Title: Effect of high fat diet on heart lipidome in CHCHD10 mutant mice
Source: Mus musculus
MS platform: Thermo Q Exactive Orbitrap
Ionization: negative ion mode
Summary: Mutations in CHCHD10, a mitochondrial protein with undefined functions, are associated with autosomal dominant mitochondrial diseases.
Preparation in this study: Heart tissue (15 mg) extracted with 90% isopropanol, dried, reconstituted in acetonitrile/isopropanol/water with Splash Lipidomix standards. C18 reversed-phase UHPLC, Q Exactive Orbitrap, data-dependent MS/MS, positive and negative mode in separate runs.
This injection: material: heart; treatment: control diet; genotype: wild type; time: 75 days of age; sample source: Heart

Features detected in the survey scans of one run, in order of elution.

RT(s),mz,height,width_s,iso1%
760,470.198,7.2e4,12,29
760,634.882,6.0e4,17,-
760,870.588,5.9e4,11,57
760,367.241,5.6e4,11,-
762,283.265,1.6e5,15,-
762,949.508,1.2e5,11,58
762,856.514,1.0e5,20,-
762,383.190,6.7e4,11,26
762,461.145,6.6e4,10,24
762,236.106,6.2e4,17,-
763,618.478,3.3e5,12,38
763,444.106,7.7e4,11,15
764,817.504,3.3e5,11,47
764,806.536,1.3e5,15,44
764,822.531,7.6e4,26,53
769,574.452,3.9e5,12,35
770,1370.782,2.6e5,12,72
770,795.520,7.5e4,12,55
770,855.505,5.6e4,14,-
773,804.520,5.9e4,16,46
777,806.500,1.2e5,17,61
781,819.520,5.6e5,12,50
781,990.550,2.1e5,12,60
781,939.552,1.1e5,12,54
781,1058.538,6.7e4,12,56
782,887.508,6.4e4,12,52
784,717.473,6.9e4,12,41
785,857.520,3.3e5,12,51
786,947.505,9.0e4,16,45
787,925.523,3.3e5,16,48
790,1167.703,1.6e5,11,65
790,660.428,7.4e4,10,36
791,574.452,9.7e4,12,-
792,848.546,5.8e5,14,-
792,916.534,1.0e5,11,55
792,850.554,8.3e4,14,30
795,634.412,7.1e4,12,33
795,907.539,5.6e4,12,64
796,1151.708,3.0e5,14,66
797,743.488,1.5e5,20,40
800,793.504,8.3e4,12,51
801,784.494,5.4e5,14,51
801,852.482,9.3e4,14,60
804,856.515,7.4e4,16,-
808,745.504,1.2e5,26,49
809,890.518,2.0e5,12,49
809,958.506,7.2e4,13,48
813,1177.723,9.5e4,13,68
814,795.519,3.6e5,12,52
815,1474.828,8.3e4,13,81
817,824.545,5.2e5,14,51
817,892.532,8.6e4,14,53
817,904.511,6.8e4,16,58
817,1000.536,5.8e4,16,41
818,1034.536,1.1e5,12,68
818,888.533,8.8e4,13,56
818,983.538,8.2e4,12,-
818,1102.524,5.8e4,8,43
819,966.548,3.2e5,12,56
819,915.552,1.9e5,13,-
819,652.457,8.9e4,14,39
820,1046.491,6.5e4,19,51
820,991.550,6.2e4,12,61
821,900.516,6.5e4,22,-
823,916.532,5.9e5,20,53
823,901.544,5.1e5,12,54
823,984.520,2.1e5,20,53
823,838.521,1.2e5,22,-
823,1052.510,7.3e4,22,56
823,906.508,7.0e4,23,-
823,804.519,5.5e4,25,61
824,837.490,1.6e5,12,-
824,966.496,1.2e5,13,61
824,1017.493,1.0e5,12,72
824,854.481,6.3e4,14,46
825,949.506,3.1e5,12,67
825,978.503,5.6e4,20,74
826,902.497,8.5e4,11,73
827,834.509,6.3e5,12,55
827,924.577,1.7e5,12,58
829,719.535,4.3e5,12,45
829,788.524,9.0e4,13,-
830,743.490,1.0e5,12,46
830,787.523,8.4e4,12,-
831,722.499,9.9e4,13,43
833,975.525,1.3e5,12,-
838,839.508,1.7e5,13,64
838,856.496,7.6e4,12,34
841,761.496,7.6e4,15,-
842,588.467,4.4e5,14,38
843,748.513,1.1e5,16,47
843,896.469,7.8e4,8,61
843,891.479,7.0e4,7,40
844,828.481,1.5e5,9,59
844,1140.493,6.7e4,23,-
845,976.528,1.3e5,9,31
845,813.538,1.2e5,9,-
845,1095.511,7.9e4,8,84
845,1017.494,6.9e4,9,-
845,1094.494,6.8e4,9,-
845,995.526,6.6e4,6,-
845,762.540,6.5e4,7,50
847,1027.525,2.5e5,21,54
847,1072.504,1.6e5,20,-
847,1000.505,1.4e5,7,-
847,1089.491,7.8e4,9,-
847,1019.493,7.3e4,17,-
847,1056.527,5.8e4,3,-
848,959.536,6.3e5,20,51
848,798.528,5.6e5,13,42
848,932.520,3.2e5,21,52
849,1026.508,1.9e5,20,-
849,988.539,1.7e5,16,72
849,1020.492,1.2e5,17,-
849,1015.639,1.2e5,15,61
849,1090.479,8.6e4,21,76
849,877.215,7.4e4,7,54
849,1575.109,6.7e4,8,-
850,814.537,6.0e5,14,51
850,926.531,4.4e5,14,-
850,958.522,4.2e5,19,-
850,1022.490,2.1e5,19,-
850,1079.532,1.7e5,22,57
850,1061.491,1.4e5,22,77
850,1024.490,1.2e5,13,-
850,928.537,9.4e4,15,-
850,1133.474,7.6e4,19,-
851,1004.518,4.0e5,17,74
851,218.642,2.3e5,15,-
851,1012.545,1.6e5,22,19
851,747.556,1.1e5,15,-
851,994.521,1.1e5,14,-
851,1566.963,9.7e4,22,-
851,873.873,8.7e4,15,-
851,786.506,8.5e4,12,-
851,218.520,7.6e4,12,-
851,749.543,6.9e4,12,-
851,809.508,5.9e4,17,-
853,874.471,5.0e5,13,49
853,927.533,2.7e5,16,-
853,875.492,2.0e5,13,-
853,874.446,1.7e5,13,-
853,1023.491,1.2e5,15,-
853,218.893,1.0e5,14,-
853,879.577,9.6e4,7,-
853,918.586,9.3e4,16,-
853,750.549,6.1e4,12,-
853,1134.481,5.6e4,13,-
855,893.557,3.8e5,16,24
855,874.489,2.2e5,14,-
855,236.105,9.3e4,31,-
855,221.154,7.5e4,36,-
856,820.517,8.2e4,10,-
857,1073.508,1.1e5,23,-
857,1065.487,8.9e4,10,-
857,854.496,8.2e4,14,66
857,990.541,6.6e4,12,-
858,734.476,4.4e5,12,47
858,632.492,1.7e5,12,38
858,796.519,9.9e4,10,-
858,790.502,8.4e4,12,-
858,950.510,5.8e4,6,-
859,1078.522,2.0e5,12,-
859,987.477,1.1e5,14,-
859,294.179,7.1e4,16,-
859,1001.511,6.2e4,7,-
860,827.556,1.2e5,15,-
862,993.493,2.6e5,12,60
862,795.515,2.0e5,15,-
863,814.514,8.7e4,9,70
863,988.480,6.5e4,10,-
864,915.478,9.6e4,14,71
864,842.540,8.2e4,8,-
865,942.496,3.2e5,15,56
865,745.504,1.1e5,8,49
865,1010.481,1.1e5,15,57
865,861.490,7.2e4,9,-
866,589.470,1.0e5,10,-
866,985.457,6.4e4,14,-
866,1055.461,6.2e4,9,-
867,231.931,2.7e5,98,-
867,878.496,1.6e5,12,49
867,816.519,1.1e5,13,47
867,1165.720,5.7e4,6,84
869,1013.493,3.1e5,13,-
869,1036.497,2.1e5,14,43
869,804.518,1.0e5,14,-
869,736.492,1.0e5,13,57
869,895.483,7.1e4,9,-
869,901.580,7.0e4,6,-
869,1028.463,6.5e4,8,-
869,1105.486,5.7e4,12,-
870,1081.481,1.3e5,15,60
870,220.886,1.0e5,12,-
870,890.449,7.6e4,15,-
870,473.282,7.1e4,11,-
870,986.460,6.8e4,8,-
870,1198.750,6.6e4,13,-
871,968.511,6.5e5,15,58
871,1019.509,5.2e5,14,61
